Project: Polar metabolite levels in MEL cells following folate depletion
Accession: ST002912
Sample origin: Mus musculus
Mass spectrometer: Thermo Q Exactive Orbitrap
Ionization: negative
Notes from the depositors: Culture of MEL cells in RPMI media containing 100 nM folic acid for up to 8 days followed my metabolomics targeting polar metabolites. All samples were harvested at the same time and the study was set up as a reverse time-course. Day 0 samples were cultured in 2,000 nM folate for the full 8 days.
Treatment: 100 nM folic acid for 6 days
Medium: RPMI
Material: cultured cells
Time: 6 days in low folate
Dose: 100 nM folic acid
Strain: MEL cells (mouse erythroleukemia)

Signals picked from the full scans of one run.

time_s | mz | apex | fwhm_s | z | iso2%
1204 | 154.852 | 2.4e4 | 25 | - | -
1205 | 238.885 | 9.6e4 | 32 | - | -
1205 | 116.918 | 8.1e4 | 37 | - | -
1205 | 232.893 | 3.8e4 | 29 | - | -
1205 | 272.838 | 3.0e4 | 12 | - | -
1207 | 202.919 | 1.2e5 | 46 | - | -
1207 | 163.951 | 3.7e4 | 20 | - | -
1207 | 235.122 | 3.6e4 | 27 | - | -
1207 | 120.962 | 3.0e4 | 15 | - | -
1208 | 150.947 | 8.3e4 | 32 | - | -
1208 | 116.994 | 7.1e4 | 28 | - | -
1208 | 74.974 | 2.9e4 | 19 | - | -
1210 | 172.918 | 2.7e5 | 49 | - | -
1210 | 221.155 | 2.7e4 | 27 | - | -
1210 | 297.048 | 2.5e4 | 15 | - | -
1210 | 266.893 | 2.5e4 | 33 | - | -
1211 | 134.048 | 5.2e4 | 10 | - | -
1211 | 161.945 | 4.2e4 | 56 | - | -
1211 | 856.523 | 2.4e4 | 15 | - | -
1211 | 452.765 | 2.2e4 | 15 | - | -
1213 | 117.003 | 4.8e4 | 10 | - | -
1213 | 256.862 | 2.4e4 | 16 | - | -
1214 | 210.927 | 8.4e4 | 56 | - | -
1216 | 116.956 | 1.2e5 | 15 | - | -
1217 | 134.048 | 5.1e4 | 6 | - | -
1219 | 190.036 | 5.6e4 | 33 | - | -
1220 | 99.009 | 1.5e5 | 15 | - | -
1222 | 134.048 | 5.6e4 | 9 | - | -
1223 | 90.972 | 2.2e5 | 57 | - | -
1223 | 602.678 | 2.3e4 | 17 | - | -
1226 | 120.973 | 4.4e5 | 15 | - | -
1231 | 90.972 | 2.6e5 | 11 | - | -
1232 | 95.980 | 1.4e5 | 14 | - | -
1232 | 464.765 | 5.4e4 | 23 | - | -
1235 | 120.973 | 3.6e5 | 8 | - | -
1235 | 128.036 | 3.3e5 | 15 | - | -
1235 | 99.009 | 1.3e5 | 11 | - | -
1235 | 382.820 | 5.4e4 | 24 | - | -
1235 | 134.048 | 5.3e4 | 18 | - | -
1235 | 162.941 | 2.9e4 | 30 | - | -
1237 | 448.791 | 4.0e4 | 15 | - | -
1237 | 154.948 | 2.4e4 | 18 | - | -
1240 | 116.929 | 2.3e5 | 17 | - | -
1243 | 146.966 | 1.4e5 | 11 | - | -
1244 | 120.973 | 3.4e5 | 8 | - | -
1246 | 99.009 | 1.6e5 | 15 | - | -
